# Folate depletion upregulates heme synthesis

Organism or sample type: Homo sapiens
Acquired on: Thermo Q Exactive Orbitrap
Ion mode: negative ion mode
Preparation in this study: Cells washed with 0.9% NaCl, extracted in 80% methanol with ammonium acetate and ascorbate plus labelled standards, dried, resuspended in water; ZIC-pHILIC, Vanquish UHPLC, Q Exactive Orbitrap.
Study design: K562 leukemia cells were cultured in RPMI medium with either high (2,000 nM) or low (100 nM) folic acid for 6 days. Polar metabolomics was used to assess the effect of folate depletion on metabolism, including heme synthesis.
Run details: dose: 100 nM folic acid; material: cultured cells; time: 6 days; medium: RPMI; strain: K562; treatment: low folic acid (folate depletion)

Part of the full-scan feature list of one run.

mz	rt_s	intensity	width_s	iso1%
194.046	294	9.6e4	17	-
135.020	294	9.5e4	17	-
169.098	294	9.5e4	24	-
377.036	294	8.4e4	18	-
310.080	294	7.9e4	15	-
84.009	294	7.2e4	61	-
230.067	295	3.5e5	22	-
182.009	296	4.0e5	17	-
112.988	296	3.5e5	17	-
341.099	296	1.4e5	24	-
389.072	296	7.5e4	27	-
230.038	299	2.0e5	21	-
249.061	299	1.7e5	23	-
197.020	299	1.5e5	17	-
242.030	299	1.3e5	33	-
113.996	299	1.2e5	19	-
335.081	299	8.3e4	18	-
367.031	300	8.6e4	27	-
240.051	301	7.5e5	32	14
140.035	301	6.6e5	26	8
193.014	301	3.9e5	24	-
86.025	301	3.3e5	26	-
95.980	301	2.1e5	80	-
319.078	301	2.0e5	22	-
224.017	301	1.6e5	21	-
205.159	301	1.1e5	52	-
197.009	301	9.3e4	39	-
154.087	301	9.0e4	74	-
238.035	301	8.4e4	36	-
228.051	303	6.6e5	39	12
334.078	303	5.3e5	33	-
266.043	303	3.5e5	27	12
212.033	303	3.5e5	22	-
177.040	303	3.5e5	26	-
116.035	303	3.5e5	33	-
109.029	303	2.7e5	24	-
321.046	303	2.5e5	20	-
257.041	303	2.2e5	30	-
322.078	303	1.6e5	29	-
362.062	303	1.5e5	24	-
112.040	303	1.5e5	30	-
328.067	303	1.3e5	36	-
236.077	303	1.3e5	26	-
266.029	303	1.2e5	23	-
259.093	303	1.1e5	32	-
231.984	303	1.1e5	22	-
363.068	303	1.0e5	18	-
427.061	303	9.7e4	19	-
329.051	303	8.7e4	30	-
297.062	303	8.4e4	16	-
210.002	305	3.4e5	26	-
290.051	305	2.0e5	33	-
91.022	305	2.0e5	84	-
141.019	305	1.9e5	37	-
159.030	305	8.0e4	43	-
341.069	306	1.4e5	11	10
248.041	306	9.5e4	20	-
136.028	307	7.6e5	17	8
137.024	307	5.5e5	24	8
169.025	307	2.9e5	24	-
265.056	307	1.8e5	30	-
337.066	307	1.7e5	30	19
247.064	307	1.3e5	12	-
231.051	307	1.3e5	32	-
279.014	307	1.2e5	22	6
299.088	307	1.2e5	38	-
139.051	307	8.4e4	30	-
222.053	307	7.6e4	10	-
169.098	307	7.4e4	63	-
218.067	307	7.3e4	9	-
311.041	309	3.9e5	40	23
282.062	309	7.3e4	30	-
179.525	310	4.7e5	37	17
349.041	310	2.0e5	25	5
195.030	310	1.4e5	39	-
96.977	310	1.4e5	78	-
167.035	310	1.2e5	37	-
286.068	310	9.8e4	22	-
211.035	310	9.5e4	30	-
211.044	310	9.4e4	26	-
93.034	310	9.0e4	54	-
314.088	311	1.2e5	23	-
205.035	312	6.2e5	24	-
411.078	312	1.8e5	23	7
87.045	312	8.9e4	119	-
251.060	313	1.8e5	26	-
225.040	314	4.2e5	28	9
375.105	314	3.0e5	32	24
331.078	314	2.7e5	40	-
302.051	314	2.1e5	41	-
125.024	314	9.2e4	72	-
168.082	314	8.8e4	63	-
439.099	314	8.5e4	28	-
178.014	314	8.1e4	28	-
262.056	314	8.0e4	24	-
373.089	316	2.4e5	27	-
281.030	316	1.3e5	28	-
254.078	318	1.8e5	67	-
153.067	318	1.5e5	13	-
200.056	318	1.0e5	26	-
414.068	318	9.1e4	36	-
166.054	320	5.3e5	197	-
230.030	320	5.0e5	25	-
245.078	320	3.2e5	17	-
478.084	320	3.0e5	14	-
160.061	320	2.0e5	28	-
247.045	320	2.0e5	27	-
100.988	320	1.3e5	26	-
401.083	320	1.2e5	12	-
176.020	320	1.1e5	26	-
217.046	320	8.9e4	28	-
251.003	320	8.2e4	13	-
393.068	320	7.4e4	26	-
402.067	320	7.3e4	31	-
420.078	320	7.2e4	26	-
287.088	322	1.1e5	22	-
449.105	322	9.1e4	10	12
109.041	323	5.2e5	15	-
127.051	323	5.1e5	15	-
197.046	323	2.7e5	28	-
171.041	323	2.3e5	22	-
303.053	323	9.8e4	10	-
116.959	323	7.9e4	48	-
88.004	325	7.0e5	15	-
225.052	325	2.0e5	33	-
563.089	325	1.9e5	42	29
406.080	325	1.9e5	12	15
348.057	325	1.2e5	15	-
130.092	325	1.1e5	15	-
193.025	325	1.1e5	24	-
163.015	325	8.1e4	26	-
156.023	327	1.5e5	17	-
317.051	327	1.2e5	28	-
131.084	327	9.5e4	11	-
288.036	327	8.8e4	28	-
413.036	327	8.2e4	6	-
347.043	327	7.7e4	11	-
373.041	329	4.5e5	29	15
255.062	329	1.9e5	29	-
169.062	329	1.0e5	76	-
200.002	329	7.3e4	11	-
101.024	331	6.6e5	43	-
76.970	331	3.3e5	22	-
139.999	331	2.6e5	41	-
134.046	331	2.5e5	50	-
80.014	331	2.1e5	15	-
399.030	331	8.4e4	16	-
157.062	331	8.0e4	19	-
200.010	333	5.1e5	19	-
403.052	333	3.7e5	33	-
222.002	333	2.9e5	36	-
141.030	333	2.6e5	15	-
173.057	333	2.0e5	15	-
200.007	333	2.0e5	17	-
412.052	333	1.3e5	50	28
257.089	333	1.1e5	13	-
419.094	333	1.0e5	26	26
124.007	333	1.0e5	28	-
311.013	333	9.5e4	19	-
200.003	333	7.6e4	15	-
125.007	335	5.1e5	37	-
96.993	335	2.9e5	37	-
156.024	335	1.9e5	17	-
154.051	335	1.8e5	43	-
157.027	335	1.0e5	30	-
122.967	335	7.7e4	106	-
200.030	338	4.8e5	39	-
232.046	338	3.5e5	13	-
201.017	338	2.3e5	35	-
200.032	338	1.8e5	28	-
104.035	338	1.5e5	22	-
200.011	340	4.9e5	35	-
200.028	340	3.0e5	37	-
100.040	340	2.1e5	37	-
156.036	340	1.5e5	37	-
189.976	340	1.1e5	41	-
97.017	340	1.0e5	37	-
161.981	342	3.9e5	41	-
156.024	342	1.9e5	26	-
646.040	342	1.5e5	25	24
199.944	342	1.2e5	32	-
184.061	342	9.5e4	17	-
222.041	342	8.4e4	6	-
199.073	342	8.1e4	30	-
385.041	344	3.7e5	4	-
80.014	344	1.9e5	22	-
168.997	344	9.2e4	41	-
439.003	344	8.6e4	29	-
425.034	344	7.5e4	22	-
200.012	346	3.8e5	26	-
389.084	346	8.7e4	21	8
275.088	347	1.2e5	33	-
73.029	348	2.2e5	45	-
399.068	348	1.3e5	40	-
476.116	348	1.0e5	31	23
424.033	350	2.6e5	37	-
391.063	351	1.5e5	24	-
190.035	351	9.9e4	26	-
200.036	351	8.5e4	15	-
203.027	351	7.7e4	37	-
155.001	351	7.7e4	20	-
326.172	352	1.0e5	21	20
111.020	353	2.2e5	33	-
192.088	353	1.8e5	17	-
171.041	353	1.7e5	15	-
186.004	353	8.3e4	59	-
161.009	355	4.8e5	48	-
199.025	355	4.5e5	26	-
362.036	355	7.7e4	30	-
156.024	357	1.0e5	11	-
112.052	357	9.3e4	130	-
348.094	357	8.8e4	36	-
229.968	359	8.6e4	23	-
228.015	361	1.7e5	33	12
434.058	361	1.4e5	21	-
244.018	361	1.0e5	24	15
156.024	361	9.0e4	13	-
373.985	364	1.5e5	19	16
430.074	366	2.4e5	12	17
385.041	366	1.1e5	5	-
218.067	366	1.1e5	22	-
287.088	367	8.9e4	27	-
378.068	368	1.7e5	15	17
229.046	370	2.8e5	16	7
214.119	370	1.8e5	20	-
177.040	370	1.7e5	33	-
276.072	372	5.4e5	17	-
284.997	372	2.7e5	22	10
424.579	372	1.3e5	14	43
199.036	372	1.1e5	46	-
402.115	372	8.8e4	11	19
201.088	375	4.9e5	13	9
258.025	375	2.1e5	32	-
212.056	375	1.1e5	41	-
265.056	375	7.9e4	35	-
90.971	377	1.4e5	80	-
260.077	377	1.1e5	27	-
225.064	377	7.9e4	23	-
300.072	378	1.6e5	33	-
385.041	378	1.4e5	3	-
345.083	379	2.3e5	18	11
146.966	385	2.7e5	15	-
215.067	385	2.6e5	15	-
155.002	385	9.3e4	37	-
188.939	385	7.9e4	35	-
268.094	387	1.2e5	22	-
223.036	388	2.8e5	25	12
157.062	388	7.8e4	15	-
283.057	390	6.5e5	9	12
193.035	390	3.8e5	43	-
327.083	390	1.1e5	8	-
141.017	390	1.1e5	24	-
132.982	390	8.6e4	20	-
361.089	390	8.2e4	10	-
364.089	391	1.5e5	12	-
307.067	391	1.1e5	29	-
299.088	391	1.0e5	9	26
139.051	392	1.3e5	15	-
368.062	392	1.2e5	9	-
174.992	392	7.4e4	26	-
301.068	393	2.1e5	10	-
327.052	394	7.4e5	10	-
127.003	394	6.4e5	6	-
597.121	394	4.1e5	5	21
157.006	394	3.9e5	13	-
349.018	394	2.2e5	9	-
327.004	394	2.0e5	10	-
231.062	394	1.9e5	11	-
268.022	394	1.9e5	8	-
232.046	394	1.7e5	10	-
150.017	394	1.7e5	6	-
131.046	394	1.6e5	6	-
539.162	394	1.4e5	5	-
139.015	394	1.3e5	6	-
209.057	394	1.2e5	11	-
619.104	394	1.2e5	5	-
326.970	394	1.2e5	5	-
327.073	394	1.1e5	8	-
285.061	394	1.1e5	6	-
303.083	394	1.1e5	8	-
221.066	394	1.0e5	6	-
391.052	394	1.0e5	9	-
127.040	394	9.9e4	37	-
331.067	394	8.5e4	8	-
200.056	394	8.1e4	28	-
677.064	395	1.7e5	6	-
372.058	395	1.3e5	8	-
286.057	395	1.2e5	23	-
331.078	396	7.2e5	9	15
154.014	396	4.3e5	11	-
173.009	396	3.9e5	22	-
335.062	396	3.5e5	10	-
351.057	396	3.4e5	10	-
293.051	396	3.3e5	9	-
334.078	396	3.3e5	12	-
81.760	396	3.0e5	9	-
241.083	396	2.9e5	9	-
126.020	396	2.4e5	17	-
220.046	396	2.3e5	5	-
111.020	396	2.2e5	11	-
240.099	396	1.9e5	7	-
226.035	396	1.9e5	14	-
313.068	396	1.8e5	8	-
295.067	396	1.7e5	11	-
230.030	396	1.7e5	10	-
85.029	396	1.5e5	37	-
223.046	396	1.5e5	9	-
141.030	396	1.5e5	6	-
259.093	396	1.2e5	6	-
220.178	396	1.1e5	6	-
245.041	396	1.1e5	9	-
340.031	396	9.8e4	6	-
345.094	396	8.7e4	6	-
408.078	396	8.6e4	6	-
322.078	396	8.4e4	9	-
369.057	396	7.6e4	8	-
301.057	396	7.6e4	8	-
182.046	396	7.6e4	6	-
249.061	396	7.5e4	6	-
337.043	396	7.5e4	4	-
303.035	397	2.2e5	19	-
282.038	397	1.1e5	8	-
267.014	398	7.5e5	8	-
169.025	398	5.1e5	9	-
125.036	398	4.5e5	11	-
250.020	398	4.3e5	11	-
146.046	398	4.1e5	11	-
103.004	398	4.0e5	19	-
250.057	398	2.9e5	10	-
295.009	398	2.9e5	9	-
119.035	398	2.7e5	11	-
305.051	398	1.8e5	8	-
313.020	398	1.8e5	10	-
171.030	398	1.7e5	11	-
174.041	398	1.2e5	11	-
269.041	398	1.1e5	6	-
339.046	398	1.1e5	9	-
181.062	398	1.0e5	9	-
327.080	398	1.0e5	9	-
380.047	398	9.6e4	8	-
399.057	398	9.0e4	11	-
358.078	398	8.8e4	15	-
311.169	398	8.3e4	4	-
424.099	398	7.8e4	10	-
413.036	400	3.1e5	11	-
233.030	401	7.5e5	49	-
187.010	401	6.6e5	9	-
98.001	401	6.1e5	13	-
199.025	401	5.9e5	13	-
342.047	401	5.8e5	13	19
385.042	401	5.2e5	4	-
155.005	401	5.1e5	11	-
145.014	401	4.5e5	15	-
177.012	401	4.2e5	6	-
271.046	401	3.8e5	13	-
131.035	401	3.8e5	19	-
260.041	401	3.7e5	11	-
340.067	401	3.7e5	10	-
180.975	401	3.6e5	13	-
202.036	401	3.3e5	11	-
96.993	401	3.2e5	11	-
146.009	401	3.1e5	9	-
413.013	401	3.1e5	8	-
356.062	401	2.8e5	21	39
245.030	401	2.7e5	12	-
342.083	401	2.6e5	7	-
272.041	401	2.5e5	13	-
228.051	401	2.5e5	18	-
187.091	401	2.3e5	11	-
299.041	401	2.3e5	11	-
274.056	401	2.3e5	17	-
154.947	401	2.2e5	9	-
349.042	401	2.0e5	6	-
258.025	401	1.8e5	11	-
332.062	401	1.7e5	16	-
563.090	401	1.7e5	11	-
344.063	401	1.7e5	6	-
460.073	401	1.6e5	8	-
282.062	401	1.6e5	6	-
288.072	401	1.6e5	9	-
326.877	401	1.6e5	6	-
289.056	401	1.6e5	6	-
537.049	401	1.6e5	9	-
270.074	401	1.6e5	6	-
175.025	401	1.5e5	46	-
333.046	401	1.5e5	16	-
564.093	401	1.5e5	6	-
257.041	401	1.4e5	6	-
240.051	401	1.4e5	10	-
271.007	401	1.4e5	8	-
262.056	401	1.3e5	8	-
251.077	401	1.3e5	8	-
316.068	401	1.3e5	6	-
248.973	401	1.2e5	10	-
304.067	401	1.1e5	51	-
328.065	401	1.1e5	14	-
241.035	401	1.1e5	11	-
371.046	401	1.0e5	4	-
359.062	401	1.0e5	11	-
231.051	401	1.0e5	6	-
